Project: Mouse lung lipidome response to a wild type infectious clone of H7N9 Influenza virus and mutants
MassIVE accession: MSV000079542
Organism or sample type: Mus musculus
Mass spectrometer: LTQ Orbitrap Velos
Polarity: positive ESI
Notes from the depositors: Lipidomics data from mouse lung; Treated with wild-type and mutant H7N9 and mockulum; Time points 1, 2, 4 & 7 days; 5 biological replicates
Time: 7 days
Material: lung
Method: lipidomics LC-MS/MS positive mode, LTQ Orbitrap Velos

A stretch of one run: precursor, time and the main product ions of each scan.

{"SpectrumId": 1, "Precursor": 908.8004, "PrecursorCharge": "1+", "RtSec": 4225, "ms2": [[311.235,1000],[312.239,465],[184.072,306],[580.535,266],[293.224,247],[579.527,211],[651.514,160],[652.527,134],[341.301,119],[213.161,110],[269.224,107],[313.271,107],[294.229,105],[283.241,96],[623.492,77],[554.602,76],[670.567,76],[606.135,75],[397.284,74],[231.089,70],[211.148,69],[199.147,67],[456.858,64],[307.262,64],[550.735,61],[496.118,55],[118.864,52]]}

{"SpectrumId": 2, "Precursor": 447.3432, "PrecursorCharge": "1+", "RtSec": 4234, "ms2": [[289.059,1000],[141.095,729],[307.146,325],[85.107,179],[99.081,174],[148.915,54],[431.015,44]]}

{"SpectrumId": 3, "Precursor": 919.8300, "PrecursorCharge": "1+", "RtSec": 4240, "ms2": [[620.627,1000],[619.606,466],[902.906,291],[604.716,223],[901.928,198],[603.675,193],[884.937,189],[621.598,104],[602.680,101],[578.744,86],[618.055,74],[637.712,69],[623.494,59],[649.638,55],[618.749,52],[663.856,51],[577.669,50],[639.647,48],[477.532,41]]}

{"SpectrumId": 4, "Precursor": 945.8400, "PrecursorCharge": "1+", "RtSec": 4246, "ms2": [[927.868,1000],[928.906,565],[675.671,562],[604.672,347],[663.736,341],[624.720,307],[661.644,291],[648.702,289],[613.716,284],[649.623,245],[618.677,241],[647.533,237],[641.798,224],[885.960,207],[603.667,186],[689.655,174],[888.131,169],[353.255,156],[886.988,137],[635.848,137],[625.770,136],[615.553,133],[606.785,133],[703.746,127],[631.697,127],[578.485,123],[910.948,117],[599.679,117]]}

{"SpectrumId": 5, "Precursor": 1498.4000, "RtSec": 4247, "ms2": [[355.118,1000],[429.231,489],[503.307,283],[920.962,208],[1250.515,115],[341.009,92],[356.345,73],[324.908,68],[1410.501,58],[899.786,48],[564.428,43],[326.854,40]]}

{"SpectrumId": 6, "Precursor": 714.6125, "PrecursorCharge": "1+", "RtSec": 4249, "ms2": [[369.385,1000],[697.701,321],[696.874,61]]}

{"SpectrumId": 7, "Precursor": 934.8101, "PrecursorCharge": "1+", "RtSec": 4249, "ms2": [[652.584,1000],[624.568,589],[917.876,475],[651.623,460],[619.500,374],[654.648,370],[623.591,287],[635.598,271],[653.639,231],[589.648,227],[633.595,183],[900.025,177],[626.578,171],[311.354,128],[617.638,126],[916.973,117],[632.827,98],[625.565,92],[650.623,82],[602.619,77],[621.599,72],[678.681,71],[630.699,67],[601.624,65],[649.473,62],[881.911,59],[603.663,59],[629.475,48]]}

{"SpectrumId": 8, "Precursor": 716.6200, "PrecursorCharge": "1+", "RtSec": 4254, "ms2": [[370.439,1000],[699.708,901],[698.693,724],[369.395,357],[575.657,207],[658.617,177],[656.626,150],[688.797,132],[680.842,108],[321.249,75],[410.465,75],[653.532,74],[618.756,73],[396.283,63],[669.703,63],[625.603,59],[643.688,57],[635.545,53],[439.521,51],[464.353,49],[161.111,49],[548.739,48],[671.715,48],[628.405,47],[602.676,47],[258.287,45],[413.464,44],[674.699,44]]}

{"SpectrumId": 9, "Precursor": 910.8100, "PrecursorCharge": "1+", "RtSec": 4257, "ms2": [[893.859,1000],[627.603,700],[625.592,620],[626.593,607],[628.620,380],[624.636,274],[629.567,265],[564.607,184],[563.618,174],[561.555,165],[892.874,137],[565.667,136],[653.547,123],[611.683,87],[637.713,87],[623.624,80],[603.702,66],[651.518,63],[613.751,61],[605.643,61],[652.600,54],[606.712,53],[630.659,49],[891.873,45],[604.626,44],[579.678,42]]}

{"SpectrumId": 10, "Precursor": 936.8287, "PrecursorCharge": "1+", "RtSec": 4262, "ms2": [[919.933,1000],[652.625,551],[918.986,427],[651.628,408],[608.693,246],[607.630,241],[653.615,235],[311.306,230],[654.671,208],[312.347,138],[605.713,134],[591.677,119],[628.628,111],[680.707,105],[637.754,104],[650.681,97],[589.665,88],[626.691,86],[629.660,81],[627.651,80],[623.754,79],[679.723,79],[621.679,77],[655.703,74],[918.333,61],[606.671,60],[631.806,57],[894.857,51]]}

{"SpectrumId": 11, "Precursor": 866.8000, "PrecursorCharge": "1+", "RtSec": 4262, "ms2": [[593.595,1000],[592.610,831],[579.589,823],[567.582,764],[578.594,732],[566.594,690],[565.620,345],[591.620,224],[849.882,220],[577.593,211],[552.564,134],[553.589,125],[564.603,111],[607.646,107],[551.599,69],[606.685,61],[580.617,54],[581.594,44],[563.592,41]]}

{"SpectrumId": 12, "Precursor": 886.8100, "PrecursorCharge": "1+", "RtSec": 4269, "ms2": [[869.859,1000],[602.581,595],[601.596,464],[868.913,454],[565.583,357],[564.610,336],[604.687,173],[603.651,148],[537.565,115],[587.668,110],[630.631,109],[563.613,107],[867.921,100],[613.592,86],[629.594,81],[612.699,80],[589.577,69],[538.544,64],[527.548,61],[528.599,54],[539.617,54],[605.664,48],[546.633,47],[600.669,45],[841.910,41]]}

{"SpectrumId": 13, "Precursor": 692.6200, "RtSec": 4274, "ms2": [[370.354,1000],[371.437,672],[675.798,526],[369.310,510],[674.909,253],[647.679,71],[632.718,49],[674.077,47]]}

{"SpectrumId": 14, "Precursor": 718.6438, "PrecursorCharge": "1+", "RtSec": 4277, "ms2": [[700.716,1000],[369.393,720],[577.614,578],[184.090,435],[701.777,310],[682.953,230],[643.178,225],[672.911,217],[699.977,170],[414.722,161],[658.717,156],[541.451,148],[673.645,129],[602.694,112],[629.486,111],[655.368,108],[590.473,106],[631.533,105],[690.819,102],[657.814,101],[630.796,97],[683.608,97],[619.554,96],[337.412,91],[371.435,90],[671.731,88],[660.802,87],[674.884,86]]}

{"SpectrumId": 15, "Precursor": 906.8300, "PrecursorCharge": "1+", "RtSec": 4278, "ms2": [[606.624,1000],[607.582,839],[605.672,740],[604.659,463],[889.869,259],[578.612,226],[632.638,188],[603.659,170],[633.610,167],[579.590,161],[888.887,89],[577.572,84],[631.617,54]]}

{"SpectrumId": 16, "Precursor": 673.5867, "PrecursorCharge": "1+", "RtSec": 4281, "ms2": [[465.382,1000],[385.320,812],[655.620,683],[411.324,626],[561.483,620],[451.364,514],[479.421,503],[439.367,494],[369.327,479],[505.471,478],[397.292,468],[493.470,443],[425.331,440],[371.330,419],[507.459,376],[453.384,366],[545.536,364],[357.279,359],[547.485,353],[301.254,343],[491.478,325],[343.243,293],[367.359,292],[355.320,284],[287.248,269],[533.483,268],[305.202,257],[519.427,249]]}

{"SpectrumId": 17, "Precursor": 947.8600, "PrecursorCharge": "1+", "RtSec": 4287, "ms2": [[929.905,1000],[930.940,710],[648.744,436],[605.710,385],[604.729,344],[631.572,325],[912.953,308],[619.627,306],[606.676,300],[601.737,276],[674.893,259],[615.743,254],[602.675,249],[691.762,235],[677.666,233],[632.500,212],[884.875,191],[667.686,186],[639.682,173],[626.654,170],[617.656,170],[870.004,163],[644.057,161],[620.715,138],[565.463,135],[649.680,131],[625.546,130],[603.648,130]]}

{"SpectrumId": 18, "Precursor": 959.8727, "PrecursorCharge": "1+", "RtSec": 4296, "ms2": [[942.929,1000],[659.658,267],[660.667,254],[658.654,181],[661.653,145],[603.566,120],[924.919,120],[631.608,118],[662.677,106],[604.559,102],[632.629,99],[602.698,87],[942.130,69],[657.641,61],[606.672,57],[685.603,54],[605.592,49],[633.753,49],[675.660,46],[630.639,46],[686.668,42]]}

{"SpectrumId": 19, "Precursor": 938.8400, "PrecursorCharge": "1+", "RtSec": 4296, "ms2": [[921.939,1000],[920.959,610],[655.685,401],[654.722,347],[656.678,242],[626.700,195],[653.734,187],[627.581,184],[623.839,160],[605.697,155],[637.731,150],[636.786,136],[628.597,134],[565.667,125],[625.662,106],[635.627,104],[589.701,104],[893.866,98],[652.762,84],[903.753,81],[604.707,75],[593.723,72],[622.655,70],[639.686,69],[511.467,68],[634.728,67],[621.811,67],[629.580,67]]}

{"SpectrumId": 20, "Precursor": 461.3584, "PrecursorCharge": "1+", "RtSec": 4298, "ms2": [[289.110,1000],[303.133,852],[141.068,708],[155.079,535],[307.195,426],[321.242,287],[85.107,285],[99.077,280],[443.381,217],[148.996,119],[405.380,41]]}

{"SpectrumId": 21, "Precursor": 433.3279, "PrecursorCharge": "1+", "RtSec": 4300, "ms2": [[275.053,1000],[289.044,941],[141.048,681],[127.041,581],[85.091,344],[320.891,326],[293.152,274],[307.119,266],[322.907,237],[148.935,196],[415.333,188],[99.139,135],[416.365,48],[210.896,40]]}

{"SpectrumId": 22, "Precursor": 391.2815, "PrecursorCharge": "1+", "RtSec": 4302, "ms2": [[279.132,1000],[148.971,906],[113.097,316],[166.965,231],[261.050,230],[71.092,113],[373.298,98]]}

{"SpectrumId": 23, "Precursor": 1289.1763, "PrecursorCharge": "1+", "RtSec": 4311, "ms2": [[1272.620,1000],[1271.477,233],[1273.339,214],[1214.331,199],[865.723,194],[1260.193,161],[1255.103,160],[1186.492,160],[1229.737,151],[1246.385,142],[1220.242,136],[1050.970,133],[820.862,129],[835.779,121],[837.972,117],[685.604,109],[678.593,105],[1218.354,90],[1036.946,89],[1158.552,88],[1216.594,86],[1013.816,85],[1235.814,84],[423.383,82],[1232.407,82],[1254.096,75],[704.789,73],[929.837,72]]}

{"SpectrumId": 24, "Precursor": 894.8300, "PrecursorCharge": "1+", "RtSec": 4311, "ms2": [[593.639,1000],[595.650,766],[592.639,747],[594.631,680],[607.648,646],[621.638,586],[606.653,526],[579.637,451],[620.670,444],[578.620,418],[591.618,230],[877.897,230],[580.609,154],[605.653,153],[581.630,148],[577.632,119],[619.674,110],[566.672,49],[567.625,40]]}

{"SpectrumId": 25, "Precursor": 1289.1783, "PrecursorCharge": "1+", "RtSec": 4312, "ms2": [[1271.267,1000],[1072.095,150],[1229.526,116],[1247.326,115],[1215.294,114],[1272.026,107],[944.030,93],[924.087,85],[1241.164,83],[920.989,78],[1082.135,76],[991.146,76],[1218.716,73],[781.764,73],[1190.239,68],[1225.463,63],[1163.291,62],[1244.120,59],[637.065,59],[727.459,58],[823.483,54],[825.761,53],[1057.955,52],[732.953,50],[1232.558,49],[1231.682,49],[1200.528,47],[1107.131,44]]}

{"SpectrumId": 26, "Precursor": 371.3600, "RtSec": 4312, "ms2": [[371.356,1000],[195.035,991],[116.967,285],[268.948,78],[310.995,56],[148.119,44]]}

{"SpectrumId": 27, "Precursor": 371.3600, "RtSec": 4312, "ms2": [[328.986,1000],[244.187,792],[260.246,598],[288.303,492],[258.256,451],[274.267,414],[216.149,396],[259.320,392],[245.211,375],[204.162,371],[243.213,323],[230.212,319],[234.243,311],[147.095,281],[161.101,280],[203.145,276],[190.148,272],[194.991,271],[135.087,271],[248.274,263],[162.116,258],[353.094,254],[176.117,250],[215.151,246],[149.111,223],[261.255,213],[205.168,206],[275.316,201]]}

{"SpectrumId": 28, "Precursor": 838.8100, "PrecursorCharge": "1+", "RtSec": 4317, "ms2": [[184.072,1000],[655.613,495],[100.112,169],[551.499,143],[773.537,123],[565.518,122],[779.619,120],[653.563,91],[761.491,81],[800.790,77],[544.252,65],[218.989,60],[171.829,59],[292.182,59],[438.076,54],[811.603,54]]}

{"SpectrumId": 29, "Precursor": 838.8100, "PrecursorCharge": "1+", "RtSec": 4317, "ms2": [[565.603,1000],[821.808,575],[779.720,547],[564.675,410],[537.639,393],[653.594,359],[551.564,219],[820.829,192],[791.726,177],[579.583,163],[538.579,159],[539.626,153],[778.677,143],[563.563,139],[780.702,130],[761.691,81],[184.091,52],[553.650,48],[552.501,46],[803.899,43],[536.859,43],[775.717,41]]}

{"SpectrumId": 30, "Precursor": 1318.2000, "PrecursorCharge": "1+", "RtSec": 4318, "ms2": [[1300.420,1000],[1271.763,258],[1299.233,248],[1287.675,210],[1256.365,202],[1302.297,167],[1040.379,162],[993.786,158],[1301.249,156],[992.112,155],[1274.261,152],[575.654,134],[1282.476,131],[1205.540,118],[1146.452,107],[1261.300,103],[1230.376,101],[1171.134,100],[968.033,91],[517.616,79],[1114.412,78],[868.834,72],[1289.097,70],[1019.359,69],[852.813,67],[1109.594,67],[953.939,66],[722.814,62]]}
